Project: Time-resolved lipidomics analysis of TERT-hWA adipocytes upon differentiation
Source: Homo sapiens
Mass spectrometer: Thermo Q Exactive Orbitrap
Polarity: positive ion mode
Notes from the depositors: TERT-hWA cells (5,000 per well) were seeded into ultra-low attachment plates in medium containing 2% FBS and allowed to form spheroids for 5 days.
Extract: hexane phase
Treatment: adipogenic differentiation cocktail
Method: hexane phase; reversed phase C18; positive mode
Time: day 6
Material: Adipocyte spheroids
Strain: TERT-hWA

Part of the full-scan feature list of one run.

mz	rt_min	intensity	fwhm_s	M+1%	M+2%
414.3134	27.61	1.6e5	806	-	-
261.2428	27.61	1.3e5	830	-	-
251.2006	27.61	1.2e5	717	-	-
276.8788	27.61	8.9e4	704	-	-
646.4600	27.61	8.1e4	352	-	-
362.2275	27.61	7.3e4	317	-	-
293.2100	27.61	7.1e4	597	-	-
295.1899	27.61	6.9e4	535	-	-
348.2022	27.61	6.9e4	294	-	-
288.2172	27.61	6.3e4	218	-	-
322.2957	27.61	5.8e4	151	-	-
279.1434	27.61	4.9e4	71	-	-
264.2537	27.66	2.3e5	1001	-	-
305.2525	27.66	1.2e5	434	-	-
293.1962	27.66	9.3e4	894	-	-
311.1845	27.66	9.0e4	693	-	-
377.2690	27.66	7.6e4	543	-	-
341.0939	27.66	7.5e4	554	-	-
555.1774	27.66	6.3e4	69	-	-
585.4770	27.66	5.3e4	90	-	-
329.1951	27.66	5.2e4	26	-	-
516.4269	27.66	5.0e4	29	-	-
307.1520	27.66	5.0e4	16	-	-
336.2020	27.70	1.6e5	447	-	-
274.8817	27.70	1.3e5	709	-	-
299.2584	27.70	8.4e4	661	-	-
392.2288	27.70	7.3e4	359	-	-
258.1705	27.70	7.3e4	338	-	-
429.8439	27.70	5.9e4	24	-	-
331.2027	27.74	2.5e5	712	-	-
281.1653	27.74	1.3e5	677	-	-
285.1693	27.74	7.7e4	559	-	-
264.9101	27.74	7.3e4	198	-	-
404.2075	27.74	5.7e4	34	-	-
353.1941	27.74	5.7e4	156	-	-
335.1749	27.79	5.4e4	29	-	-
468.8725	27.79	5.1e4	16	-	-
380.2800	27.83	1.5e5	592	-	-
335.2215	27.83	1.4e5	704	-	-
271.1532	27.83	1.2e5	860	-	-
316.1755	27.83	8.5e4	592	-	-
388.8595	27.83	7.0e4	185	-	-
402.3581	27.83	6.1e4	82	-	-
257.1750	27.83	6.1e4	90	-	-
276.2619	27.83	5.7e4	58	-	-
327.3820	27.83	5.3e4	48	-	-
299.1851	27.83	5.0e4	18	-	-
263.1637	27.83	4.8e4	21	-	-
318.1914	27.88	2.1e5	894	-	-
253.1801	27.88	1.7e5	844	-	-
338.2322	27.88	9.2e4	554	-	-
321.2407	27.88	8.8e4	535	-	-
322.8687	27.88	7.1e4	113	-	-
297.2057	27.88	6.1e4	76	-	-
329.2109	27.88	6.0e4	53	-	-
284.3314	27.88	4.9e4	18	-	-
357.9194	27.92	7.0e4	182	-	-
355.2820	27.92	6.2e4	132	-	-
524.8347	27.92	6.1e4	230	-	-
389.1124	27.92	5.5e4	90	-	-
571.4618	27.96	1.2e5	919	-	-
278.1602	27.96	6.0e4	37	-	-
304.2124	27.96	5.4e4	77	-	-
280.1756	27.96	5.4e4	68	-	-
381.1890	28.01	9.4e4	706	-	-
326.2544	28.01	6.2e4	198	-	-
477.3333	28.01	5.6e4	74	-	-
286.1653	28.05	5.2e4	39	-	-
258.2069	28.05	5.1e4	34	-	-
751.5629	28.05	4.8e4	39	-	-
290.1961	28.09	7.1e4	262	-	-
387.1361	28.09	6.3e4	111	-	-
520.4375	28.09	6.2e4	130	-	-
307.3042	28.09	5.3e4	47	-	-
252.2173	28.09	5.2e4	26	-	-
493.4090	28.14	1.9e5	819	-	-
479.3936	28.14	1.2e5	592	-	-
290.1602	28.14	1.1e5	801	-	-
470.2465	28.14	1.1e5	594	-	-
386.9190	28.14	7.1e4	148	-	-
380.2284	28.14	6.6e4	180	-	-
536.8037	28.14	5.5e4	58	-	-
253.2164	28.18	8.6e4	693	-	-
350.2179	28.18	5.9e4	42	-	-
527.4356	28.23	1.5e5	927	-	-
360.2379	28.23	5.8e4	16	-	-
556.4428	28.27	2.3e5	1160	-	-
330.1701	28.27	8.0e4	562	-	-
267.2320	28.27	7.4e4	291	-	-
288.2172	28.27	6.1e4	50	-	-
325.2925	28.27	5.9e4	63	-	-
688.5213	28.27	5.6e4	29	-	-
300.2171	28.27	5.4e4	34	-	-
278.1602	28.27	4.4e4	16	-	-
328.0817	28.31	2.6e5	785	-	-
366.2643	28.31	1.4e5	592	-	-
332.2066	28.31	1.3e5	833	-	-
265.1802	28.31	1.1e5	650	-	-
329.2109	28.31	6.1e4	58	-	-
302.1591	28.31	4.9e4	39	-	-
278.1318	28.36	9.6e4	415	-	-
347.8904	28.36	7.9e4	206	-	-
774.2741	28.36	6.4e4	79	-	-
353.2303	28.36	5.6e4	18	-	-
307.1520	28.36	4.8e4	50	-	-
439.3829	28.40	1.7e5	977	-	-
285.9649	28.40	1.1e5	410	-	-
326.2690	28.40	1.1e5	709	-	-
409.3725	28.40	9.1e4	953	-	-
271.1899	28.40	7.5e4	597	-	-
291.1569	28.40	4.8e4	32	-	-
283.1903	28.45	8.2e4	589	-	-
278.2694	28.45	7.0e4	584	-	-
832.2415	28.45	6.5e4	58	-	-
346.0320	28.49	5.3e4	37	-	-
334.2953	28.49	5.3e4	26	-	-
369.2976	28.49	5.2e4	61	-	-
284.3315	28.49	4.9e4	42	-	-
339.2889	28.53	5.4e4	63	-	-
285.2061	28.53	4.6e4	24	-	-
309.1313	28.58	1.1e5	666	-	-
252.0507	28.58	7.2e4	238	-	-
327.3819	28.58	5.6e4	42	-	-
288.1807	28.62	1.3e5	921	-	-
628.5001	28.62	1.1e5	1039	-	-
309.2839	28.62	6.4e4	206	-	-
304.2125	28.62	6.1e4	37	-	-
310.2004	28.62	5.5e4	34	-	-
420.2601	28.66	7.6e4	562	-	-
498.4007	28.66	6.4e4	196	-	-
311.2947	28.66	6.1e4	156	-	-
431.9180	28.66	5.2e4	24	-	-
302.1965	28.71	1.1e5	1202	-	-
456.8473	28.71	7.2e4	190	-	-
330.2641	28.71	6.1e4	143	-	-
268.1992	28.71	5.8e4	158	-	-
429.3195	28.71	4.9e4	24	-	-
363.3111	28.71	4.8e4	26	-	-
586.4536	28.71	4.6e4	16	-	-
349.2373	28.75	7.8e4	405	-	-
265.1050	28.75	6.7e4	305	-	-
688.2008	28.75	5.4e4	34	-	-
374.2177	28.75	5.2e4	29	-	-
274.1715	28.75	5.0e4	24	-	-
301.9884	28.80	6.3e4	100	-	-
464.3743	28.84	2.4e5	1293	-	-
287.9618	28.84	1.2e5	450	-	-
290.2774	28.84	5.1e4	34	-	-
330.9003	28.89	1.9e5	397	-	-
513.4198	28.89	1.1e5	908	-	-
293.1363	28.89	8.8e4	589	-	-
323.1826	28.89	6.3e4	45	-	-
524.3959	28.93	6.4e4	301	-	-
538.8007	28.93	6.4e4	56	-	-
536.8035	28.93	5.5e4	66	-	-
465.3777	28.97	8.4e4	589	-	-
416.3742	28.97	6.7e4	84	-	-
300.1811	28.97	5.9e4	433	-	-
258.2070	28.97	5.4e4	34	-	-
307.3044	28.97	4.3e4	24	-	-
563.8222	29.02	5.6e4	50	-	-
659.5141	29.02	5.4e4	50	-	-
284.2223	29.02	5.1e4	45	-	-
736.5445	29.02	4.5e4	21	-	-
279.1942	29.06	6.0e4	214	-	-
272.2225	29.06	5.8e4	119	-	-
688.5216	29.06	5.4e4	26	-	-
336.2383	29.06	5.3e4	32	-	-
260.1941	29.11	8.8e4	672	-	-
702.5371	29.11	7.3e4	547	-	-
320.2436	29.15	8.3e4	586	-	-
495.8345	29.15	7.2e4	145	-	-
563.3708	29.15	7.1e4	450	-	-
400.8847	29.15	6.4e4	325	-	-
364.3425	29.19	2.1e5	1203	-	-
269.2479	29.19	1.8e5	868	-	-
301.9007	29.19	1.1e5	701	-	-
594.6024	29.19	5.6e4	45	-	-
281.2110	29.19	5.6e4	84	-	-
397.1840	29.24	1.0e5	584	-	-
454.2935	29.24	7.2e4	79	-	-
427.8472	29.28	9.1e4	632	-	-
286.1652	29.28	5.6e4	214	-	-
267.2687	29.28	5.5e4	32	-	-
330.2640	29.33	5.5e4	16	-	-
398.8880	29.37	1.8e5	381	-	-
299.1851	29.37	5.0e4	26	-	-
352.2482	29.41	1.2e5	594	-	-
425.9070	29.41	7.7e4	291	-	-
613.1839	29.41	7.0e4	482	-	-
468.8728	29.41	5.0e4	13	-	-
334.8371	29.41	4.7e4	13	-	-
346.0319	29.41	4.4e4	11	-	-
352.2339	29.46	6.1e4	267	-	-
455.2259	29.46	5.3e4	21	-	-
304.1758	29.50	1.1e5	873	-	-
381.3413	29.50	7.2e4	554	-	-
274.1651	29.55	1.6e5	814	-	-
300.2021	29.55	1.5e5	1111	-	-
374.3269	29.55	7.0e4	421	-	-
